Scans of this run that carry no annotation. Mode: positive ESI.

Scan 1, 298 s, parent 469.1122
MAJOR (over 15%): [181.0441 / 249.0339 / 250.0371 / 269.0752 / 285.0706 / 286.0793 / 287.0870 / 341.0977 / 359.1093 / 387.0841 / 405.0943 / 423.1071 / 425.1209 / 433.0897 / 451.1020 / 469.1111]
MINOR (up to 15%): [283.0933 / 288.0889 / 379.1122 / 424.1076 / 434.0895 / 452.1043]

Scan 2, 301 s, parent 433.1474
MAJOR (over 15%): [229.0014 / 241.0820 / 256.0691 / 257.0777 / 269.0756 / 270.0780 / 271.0887 / 285.0712 / 286.0795 / 287.0881 / 301.0674 / 302.0754 / 303.0810 / 313.1011 / 315.0827 / 341.0984 / 342.1021 / 355.1109 / 359.1092 / 371.1116 / 372.1145 / 383.1069]

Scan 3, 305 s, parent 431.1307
MAJOR (over 15%): [256.0687 / 257.0763 / 283.0552 / 284.0639 / 285.0716 / 286.0772 / 299.0875 / 301.0671 / 325.1034 / 327.0821 / 343.1142 / 353.0998 / 361.1265 / 371.1095]
MINOR (up to 15%): [255.0596 / 269.0764 / 287.0845 / 302.0748 / 341.0994 / 359.1093 / 372.1128 / 389.1210]

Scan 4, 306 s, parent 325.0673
MAJOR (over 15%): [147.0751 / 151.0687 / 165.0495 / 173.0885 / 181.0442 / 193.0447 / 199.1049 / 201.0851 / 203.0643 / 215.1008 / 217.0796 / 229.0794 / 240.0886 / 241.0798 / 243.0949 / 244.1018 / 245.0765 / 259.0916 / 263.0868 / 271.0927 / 279.0882 / 281.0971]

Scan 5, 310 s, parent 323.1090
MAJOR (over 15%): [193.0803 / 217.0804 / 221.0755 / 238.0785 / 239.0862 / 245.0760 / 246.0791 / 263.0869]
MINOR (up to 15%): [175.0688 / 187.0328 / 193.0430 / 202.0564 / 203.0632 / 218.0843 / 219.0601 / 220.0641 / 222.0782 / 230.0516 / 235.0912 / 240.0904 / 264.0905 / 281.0984]

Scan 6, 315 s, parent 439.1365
MAJOR (over 15%): [181.0440 / 263.0869 / 439.1373]
MINOR (up to 15%): [179.0282 / 182.0470 / 235.0564 / 243.0602 / 245.0768 / 247.0549 / 261.0727 / 264.0927 / 271.0566 / 275.0848 / 285.0717 / 295.0782 / 299.0506 / 327.0458 / 347.1251 / 393.1297 / 397.1253 / 406.1043 / 421.1262]

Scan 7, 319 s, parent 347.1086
MAJOR (over 15%): [165.0486 / 175.0693 / 181.0437 / 182.0457 / 213.0851 / 214.0931 / 215.1014 / 228.0734 / 241.0810 / 242.0896 / 243.0949 / 249.0340 / 269.0768 / 287.0863 / 315.0835]
MINOR (up to 15%): [187.1054 / 223.0546 / 247.0552 / 257.0779 / 259.0923 / 270.0817 / 273.1069]

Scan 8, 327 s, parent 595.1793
MAJOR (over 15%): [181.0435 / 182.0461 / 195.0595 / 269.0751 / 297.0736 / 311.0864 / 327.0837 / 397.1263 / 414.0001 / 415.0045 / 415.1367 / 449.1237]
MINOR (up to 15%): [255.0617 / 315.0818 / 355.1149 / 373.1196 / 398.1287 / 399.1344 / 448.1133 / 450.1248 / 456.8283 / 473.1206]

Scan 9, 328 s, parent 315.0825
MAJOR (over 15%): [152.0398 / 180.0358 / 195.0598 / 196.0633 / 221.0390 / 223.0708 / 225.0843 / 229.0799 / 241.0816 / 247.0917 / 251.0665 / 269.0766 / 270.0803 / 287.0878 / 315.0823]
MINOR (up to 15%): [179.0781 / 183.0746 / 201.0852 / 213.0858 / 239.0648 / 253.0806 / 297.0724]

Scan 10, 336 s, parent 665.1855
MAJOR (over 15%): [333.0936 / 334.0970]
MINOR (up to 15%): [249.0350 / 291.0464 / 335.1011]

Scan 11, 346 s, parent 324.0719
MAJOR (over 15%): [151.0682 / 154.1160 / 163.0334 / 167.0646 / 175.0706 / 177.0862 / 180.9374 / 181.9376 / 191.0295 / 196.9333 / 198.9491 / 203.0647 / 204.0666 / 209.1116 / 216.9596 / 231.0605 / 231.0965 / 240.0610 / 245.0767 / 284.0973 / 296.0518]
MINOR (up to 15%): [241.0828]

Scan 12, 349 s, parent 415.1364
MAJOR (over 15%): [269.0766 / 270.0804 / 286.0789 / 287.0856 / 329.0987]
MINOR (up to 15%): [241.0814 / 268.0686 / 283.0923 / 284.0959 / 288.0882 / 311.0868 / 312.0915 / 313.0679 / 330.1019 / 342.1055 / 355.1148 / 356.1178 / 357.1303 / 367.1162 / 385.1254 / 415.1351]

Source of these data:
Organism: Aspergillus terreus
Mass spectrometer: impact II
Medium: AF6
Strain: NIH2624
Method: impact II
Extract: ethyl acetate
Project: Aspergillus terreus NIH2624 in different media
MassIVE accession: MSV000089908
